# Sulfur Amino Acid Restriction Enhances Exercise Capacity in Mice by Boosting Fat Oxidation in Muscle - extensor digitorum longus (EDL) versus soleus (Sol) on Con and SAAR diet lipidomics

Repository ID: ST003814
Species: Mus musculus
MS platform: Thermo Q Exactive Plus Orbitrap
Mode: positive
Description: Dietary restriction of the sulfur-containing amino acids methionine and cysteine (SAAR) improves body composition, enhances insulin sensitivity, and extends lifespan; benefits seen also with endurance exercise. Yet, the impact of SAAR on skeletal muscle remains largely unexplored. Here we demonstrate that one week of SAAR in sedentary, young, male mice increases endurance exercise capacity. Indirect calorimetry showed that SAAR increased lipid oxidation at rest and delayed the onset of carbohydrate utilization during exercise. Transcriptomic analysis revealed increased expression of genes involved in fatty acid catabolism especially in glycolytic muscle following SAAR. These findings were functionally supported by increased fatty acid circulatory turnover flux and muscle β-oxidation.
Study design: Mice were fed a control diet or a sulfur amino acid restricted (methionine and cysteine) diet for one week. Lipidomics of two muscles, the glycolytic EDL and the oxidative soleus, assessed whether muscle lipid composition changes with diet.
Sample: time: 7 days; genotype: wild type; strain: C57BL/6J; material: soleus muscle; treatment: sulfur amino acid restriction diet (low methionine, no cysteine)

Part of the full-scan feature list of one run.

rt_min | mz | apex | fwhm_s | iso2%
14.17 | 633.531 | 8.3e4 | 32 | -
14.20 | 860.665 | 7.1e4 | 20 | -
14.20 | 411.361 | 6.9e4 | 15 | -
14.22 | 860.744 | 3.3e5 | 97 | -
14.22 | 841.528 | 1.4e5 | 10 | -
14.22 | 982.862 | 1.2e5 | 13 | -
14.22 | 687.563 | 9.1e4 | 7 | -
14.24 | 834.501 | 4.8e5 | 11 | -
14.24 | 608.524 | 4.0e5 | 8 | -
14.24 | 828.754 | 8.7e4 | 25 | -
14.24 | 425.377 | 7.9e4 | 28 | -
14.24 | 636.628 | 7.8e4 | 27 | -
14.24 | 762.726 | 6.7e4 | 20 | -
14.27 | 634.540 | 3.3e5 | 11 | -
14.27 | 858.600 | 3.3e5 | 10 | -
14.27 | 842.565 | 3.1e5 | 11 | -
14.27 | 580.493 | 2.0e5 | 8 | -
14.27 | 636.556 | 1.8e5 | 8 | -
14.27 | 557.417 | 1.3e5 | 7 | -
14.27 | 828.494 | 1.1e5 | 8 | -
14.27 | 617.488 | 1.1e5 | 7 | -
14.27 | 768.267 | 7.5e4 | 8 | -
14.29 | 746.285 | 4.7e5 | 10 | -
14.29 | 772.584 | 4.0e5 | 14 | -
14.29 | 631.446 | 3.5e5 | 10 | -
14.29 | 552.462 | 8.4e4 | 10 | -
14.29 | 279.231 | 7.1e4 | 24 | -
14.29 | 772.613 | 6.9e4 | 10 | -
14.31 | 788.520 | 2.5e5 | 10 | -
14.31 | 862.535 | 1.0e5 | 7 | -
14.31 | 788.556 | 8.5e4 | 8 | -
14.31 | 451.302 | 6.8e4 | 13 | -
14.34 | 742.574 | 6.5e5 | 10 | -
14.34 | 840.552 | 4.0e5 | 10 | -
14.34 | 796.584 | 2.9e5 | 11 | -
14.34 | 448.269 | 8.7e4 | 62 | -
14.36 | 814.572 | 2.4e5 | 14 | -
14.36 | 610.613 | 1.3e5 | 8 | -
14.36 | 352.320 | 9.0e4 | 44 | -
14.36 | 261.130 | 7.3e4 | 20 | -
